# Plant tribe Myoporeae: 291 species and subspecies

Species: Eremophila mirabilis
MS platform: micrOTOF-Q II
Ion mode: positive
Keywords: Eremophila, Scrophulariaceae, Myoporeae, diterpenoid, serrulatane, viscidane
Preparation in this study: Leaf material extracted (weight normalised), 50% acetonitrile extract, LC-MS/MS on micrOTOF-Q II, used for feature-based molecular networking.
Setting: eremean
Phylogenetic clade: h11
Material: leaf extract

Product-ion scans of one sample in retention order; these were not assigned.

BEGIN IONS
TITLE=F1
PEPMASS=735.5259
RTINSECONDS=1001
95.0857 18
109.1014 27
123.1183 22
135.1174 16
137.1333 16
149.1331 24
163.1486 29
269.2268 34
273.2581 100
274.2586 21
287.2382 86
291.2684 93
292.2717 21
305.2469 86
306.2496 21
377.2679 15
391.2485 46
663.4939 20
681.5067 90
682.5105 50
699.5180 37
700.5197 21
END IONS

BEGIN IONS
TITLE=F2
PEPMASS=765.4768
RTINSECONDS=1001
109.1033 16
119.0887 11
145.0984 13
147.1172 19
149.1328 11
159.1151 11
161.1339 20
175.1512 15
187.1505 10
213.1645 13
229.1958 10
269.2276 100
270.2328 24
271.2435 25
272.2417 11
287.2388 53
288.2400 16
339.2373 12
357.2433 16
375.2514 55
376.2599 18
443.2448 15
END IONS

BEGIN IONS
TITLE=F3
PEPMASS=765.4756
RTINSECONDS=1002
95.0862 11
109.0988 20
121.1008 12
123.1166 16
133.0997 12
135.1171 17
147.1180 15
149.1337 12
159.1164 13
161.1345 15
173.1363 10
213.1638 11
269.2281 100
270.2291 31
271.2447 40
287.2378 62
288.2397 22
339.2375 12
357.2409 19
375.2538 54
443.2440 18
747.4810 15
END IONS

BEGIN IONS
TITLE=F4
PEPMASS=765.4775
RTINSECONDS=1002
95.0844 11
109.1005 13
121.1027 14
123.1175 9
133.0996 9
135.1162 11
145.1014 11
147.1164 14
159.1170 11
161.1317 9
175.1492 10
269.2270 100
270.2307 21
271.2421 28
287.2359 51
288.2400 13
339.2330 16
357.2466 12
375.2552 41
376.2602 9
443.2399 21
747.4752 13
END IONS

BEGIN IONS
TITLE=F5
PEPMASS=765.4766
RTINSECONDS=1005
81.0690 9
95.0831 10
109.1027 15
119.0869 10
121.1019 15
123.1182 9
135.1173 11
149.1321 8
161.1343 14
173.1333 9
175.1481 10
213.1604 13
269.2267 100
270.2301 20
271.2436 21
287.2383 57
288.2402 15
339.2306 15
357.2412 12
375.2534 46
443.2403 21
747.4828 13
END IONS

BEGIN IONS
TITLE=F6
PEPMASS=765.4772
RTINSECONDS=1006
95.0860 13
109.1009 18
121.1031 11
123.1179 13
135.1165 16
145.1021 11
149.1342 13
161.1344 16
173.1350 11
175.1440 11
213.1604 16
269.2268 100
270.2308 25
271.2436 23
287.2368 53
288.2418 11
339.2321 17
357.2415 13
375.2552 40
376.2560 11
443.2420 21
747.4885 14
END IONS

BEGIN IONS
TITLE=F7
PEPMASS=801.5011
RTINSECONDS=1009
145.0981 11
163.1430 11
173.1313 10
175.1431 9
269.2271 100
270.2341 23
271.2416 23
287.2379 69
288.2475 15
311.2330 9
331.2483 11
339.2303 13
357.2488 18
375.2463 39
376.2527 15
443.2456 17
461.2466 20
747.4881 37
748.4916 19
749.5221 11
765.4883 19
766.4843 10
END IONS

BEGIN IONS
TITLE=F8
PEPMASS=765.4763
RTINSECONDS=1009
93.0724 11
95.0863 12
109.1023 12
121.1010 16
135.1174 15
145.1007 15
147.1171 19
161.1336 17
177.1611 10
189.1611 13
269.2260 100
270.2300 26
271.2403 24
287.2371 72
288.2403 16
339.2344 26
357.2383 14
375.2509 39
376.2589 10
443.2438 25
461.2517 10
747.4778 14
END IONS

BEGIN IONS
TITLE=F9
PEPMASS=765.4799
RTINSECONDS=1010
95.0854 13
109.1010 12
121.1007 13
135.1174 12
145.1041 9
147.1159 11
159.1178 9
161.1320 9
163.1500 10
173.1324 10
175.1488 9
213.1622 11
269.2268 100
270.2303 25
271.2427 21
287.2361 61
288.2399 15
339.2352 15
375.2559 29
376.2544 9
443.2430 29
747.4708 10
END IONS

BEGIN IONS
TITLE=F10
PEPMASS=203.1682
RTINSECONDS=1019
67.0532 38
69.0695 23
79.0537 24
81.0693 63
91.0545 45
93.0697 92
95.0855 90
96.0910 6
105.0698 73
107.0868 45
109.1033 48
119.0849 45
120.0781 7
121.1026 100
123.1219 10
131.0863 6
133.1009 32
135.1181 12
145.1006 10
147.1160 54
149.1301 9
161.1318 21
END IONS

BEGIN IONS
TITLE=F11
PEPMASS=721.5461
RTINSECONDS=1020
95.0849 10
97.1021 7
109.1014 10
123.1185 14
135.1173 20
149.1295 15
163.1510 14
177.1628 13
195.1716 6
217.1987 6
271.2422 16
273.2605 39
274.2605 8
289.2515 13
291.2702 100
292.2725 19
377.2663 7
666.5198 7
667.5323 8
668.5292 6
685.5370 31
686.5360 12
END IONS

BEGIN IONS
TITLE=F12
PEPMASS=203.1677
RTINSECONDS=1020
65.0359 12
67.0545 53
69.0695 14
77.0391 11
79.0534 30
81.0708 63
91.0548 43
93.0697 83
95.0873 71
105.0699 100
106.0754 9
107.0865 61
109.1020 59
119.0860 44
121.1016 71
123.1198 10
133.1023 46
135.1210 11
145.0986 10
147.1177 65
161.1368 23
175.1457 13
END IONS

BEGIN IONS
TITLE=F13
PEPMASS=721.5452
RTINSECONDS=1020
81.0705 11
95.0831 10
109.1009 12
121.1011 5
123.1176 10
135.1169 10
137.1318 5
149.1350 8
151.1534 4
163.1479 17
177.1652 6
217.1934 5
271.2422 7
273.2567 39
274.2594 10
289.2480 7
291.2692 100
292.2704 23
667.5322 10
685.5402 27
686.5437 11
687.5503 5
END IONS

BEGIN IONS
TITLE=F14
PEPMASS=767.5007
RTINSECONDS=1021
109.1015 22
123.1171 15
135.1162 12
137.1305 10
147.1168 13
149.1299 11
215.1800 17
269.2203 24
270.2308 12
271.2433 100
272.2465 40
287.2332 11
289.2518 57
290.2606 16
339.2318 25
357.2440 20
375.2548 55
376.2558 12
443.2499 21
444.2432 12
461.2560 20
749.4961 12
END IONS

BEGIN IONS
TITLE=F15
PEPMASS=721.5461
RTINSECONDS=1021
81.0724 4
95.0858 7
109.1019 10
121.1024 5
123.1165 9
135.1163 7
137.1333 5
149.1330 11
151.1461 4
163.1489 7
177.1625 8
217.1970 8
271.2412 5
273.2582 41
274.2628 7
291.2682 100
292.2721 20
377.2637 5
395.2809 4
667.5275 9
685.5427 26
686.5339 11
END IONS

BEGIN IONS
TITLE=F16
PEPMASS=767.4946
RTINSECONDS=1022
95.0860 11
121.1021 11
135.1192 15
147.1185 13
149.1358 16
161.1347 12
163.1486 14
215.1792 10
269.2279 18
270.2244 10
271.2436 100
272.2455 20
287.2371 10
289.2519 59
290.2549 17
339.2318 13
357.2523 14
375.2563 38
376.2540 17
443.2405 25
461.2613 15
749.4924 14
END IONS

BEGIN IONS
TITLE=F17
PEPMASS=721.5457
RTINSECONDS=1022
81.0693 6
95.0865 8
109.1008 11
123.1169 8
135.1171 6
137.1315 5
149.1328 11
151.1487 4
163.1505 10
177.1633 7
191.1780 4
217.1950 5
273.2576 36
274.2627 9
289.2516 6
291.2677 100
292.2719 18
377.2717 4
667.5272 7
668.5318 5
685.5407 23
686.5413 17
END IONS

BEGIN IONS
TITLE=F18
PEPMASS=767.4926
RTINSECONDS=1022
81.0688 11
95.0835 11
109.1021 10
121.1012 9
123.1223 10
135.1158 10
147.1170 12
161.1309 14
175.1498 9
215.1804 11
269.2295 24
271.2433 100
272.2504 14
287.2383 9
289.2539 46
290.2645 8
339.2343 10
357.2492 12
375.2527 40
376.2560 14
443.2449 15
461.2587 18
END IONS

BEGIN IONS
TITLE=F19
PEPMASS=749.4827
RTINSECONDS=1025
95.0868 13
109.1138 6
119.0896 7
121.1057 7
123.1133 11
135.1182 16
147.1193 9
149.1472 9
161.1359 9
175.1471 6
201.1692 6
215.1819 17
271.2430 100
272.2494 19
273.2393 5
339.2291 12
357.2400 8
375.2573 20
376.2639 6
461.2668 7
695.5352 5
749.4862 18
END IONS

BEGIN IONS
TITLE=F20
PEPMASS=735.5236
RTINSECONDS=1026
95.0848 11
109.1006 14
123.1193 14
149.1321 12
163.1492 11
177.1617 12
269.2290 28
271.2392 13
273.2556 49
287.2396 100
288.2428 25
291.2675 26
305.2455 56
306.2568 17
391.2597 17
663.5022 19
664.5141 13
681.5078 82
681.6064 16
682.5220 30
683.5270 15
699.5269 19
END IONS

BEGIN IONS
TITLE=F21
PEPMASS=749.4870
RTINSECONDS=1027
95.0854 12
105.0685 10
109.1032 12
121.1011 11
123.1148 8
133.1037 8
149.1328 15
161.1329 8
163.1506 7
175.1528 8
176.1466 7
177.1591 7
187.1460 16
201.1632 6
215.1765 23
269.2380 8
271.2422 100
272.2437 37
339.2240 7
357.2382 9
375.2541 23
443.2337 13
END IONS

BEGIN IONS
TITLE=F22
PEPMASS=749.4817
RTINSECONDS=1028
109.1044 10
121.1024 9
123.1153 6
133.1114 7
135.1180 5
147.1168 8
149.1330 4
161.1369 7
163.1478 5
175.1493 8
189.1664 6
271.2422 100
272.2458 26
319.2663 5
339.2329 5
357.2456 5
375.2544 14
376.2527 5
443.2661 5
461.2555 5
462.2426 4
749.4854 9
END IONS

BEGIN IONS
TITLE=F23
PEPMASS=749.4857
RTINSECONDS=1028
95.0887 7
107.1033 6
109.1026 9
121.1001 10
133.0997 5
147.1133 5
149.1322 8
161.1274 7
163.1483 11
173.1294 7
175.1451 5
187.1471 5
189.1556 4
215.1802 8
271.2413 100
272.2452 22
291.2652 4
339.2186 4
357.2391 5
375.2503 11
443.2414 8
749.4871 15
END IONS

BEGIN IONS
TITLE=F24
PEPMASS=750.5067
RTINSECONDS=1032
81.0678 7
95.0876 8
109.1031 6
133.1018 8
135.1168 8
147.1159 8
161.1292 6
189.1660 5
215.1851 14
216.2154 8
271.2412 100
272.2482 25
273.2457 6
289.2560 12
339.2375 5
357.2391 7
375.2561 10
376.2500 10
443.2435 9
444.2339 6
461.2692 7
731.4853 6
END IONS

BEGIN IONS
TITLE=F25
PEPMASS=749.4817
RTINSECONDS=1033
93.0743 11
95.0849 10
107.0819 7
111.1175 5
135.1170 7
149.1343 10
161.1336 6
175.1495 12
187.1499 6
189.1629 8
201.1630 6
215.1854 7
271.2408 100
272.2437 16
289.2533 5
311.2400 5
331.2450 8
357.2354 6
375.2521 11
443.2420 12
461.2577 6
731.4705 6
END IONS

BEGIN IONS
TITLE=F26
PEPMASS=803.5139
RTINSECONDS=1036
109.1003 8
149.1328 10
270.2244 7
271.2420 100
272.2428 21
273.2572 13
287.2345 13
289.2566 46
290.2596 16
291.2692 16
339.2248 8
357.2373 7
375.2533 61
376.2578 18
395.2791 12
443.2433 11
444.2522 8
461.2487 21
749.5051 21
750.5076 19
751.4978 6
767.4985 8
END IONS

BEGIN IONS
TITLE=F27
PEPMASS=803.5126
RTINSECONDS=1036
95.0837 15
107.0837 8
123.1180 8
135.1132 9
177.1697 8
269.2201 10
271.2432 100
272.2555 19
273.2638 11
287.2475 11
289.2540 53
291.2597 14
311.2205 12
375.2549 56
375.3622 8
376.2501 16
395.2713 9
443.2328 14
461.2573 23
461.3158 9
749.4983 30
750.5092 21
END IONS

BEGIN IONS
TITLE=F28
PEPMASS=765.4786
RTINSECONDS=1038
121.1033 12
123.1153 20
135.1172 12
147.1159 21
161.1368 15
163.1464 17
173.1319 12
203.1791 12
213.1581 12
231.1783 12
269.2271 88
270.2301 21
271.2425 100
272.2447 22
287.2374 40
289.2536 37
339.2327 16
357.2823 15
375.2564 25
443.2466 26
461.2593 12
749.4956 12
END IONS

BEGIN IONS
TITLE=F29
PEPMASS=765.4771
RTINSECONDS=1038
93.0697 13
95.0862 19
109.1008 17
121.1005 13
135.1179 18
147.1161 18
149.1323 18
159.1179 13
189.1690 12
201.1662 14
213.1600 20
269.2296 100
270.2274 23
271.2416 57
272.2489 12
287.2365 60
289.2502 21
339.2316 21
357.2475 20
375.2527 34
443.2435 24
749.4783 11
END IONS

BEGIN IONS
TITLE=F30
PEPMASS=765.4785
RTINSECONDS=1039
95.0860 16
109.1013 11
121.1025 11
123.1208 12
135.1165 12
149.1346 12
159.1165 11
161.1301 13
163.1456 9
173.1346 10
175.1481 10
187.1513 9
269.2267 100
270.2309 14
271.2424 35
287.2354 50
288.2386 11
289.2510 14
339.2317 21
357.2369 19
375.2523 28
443.2412 17
END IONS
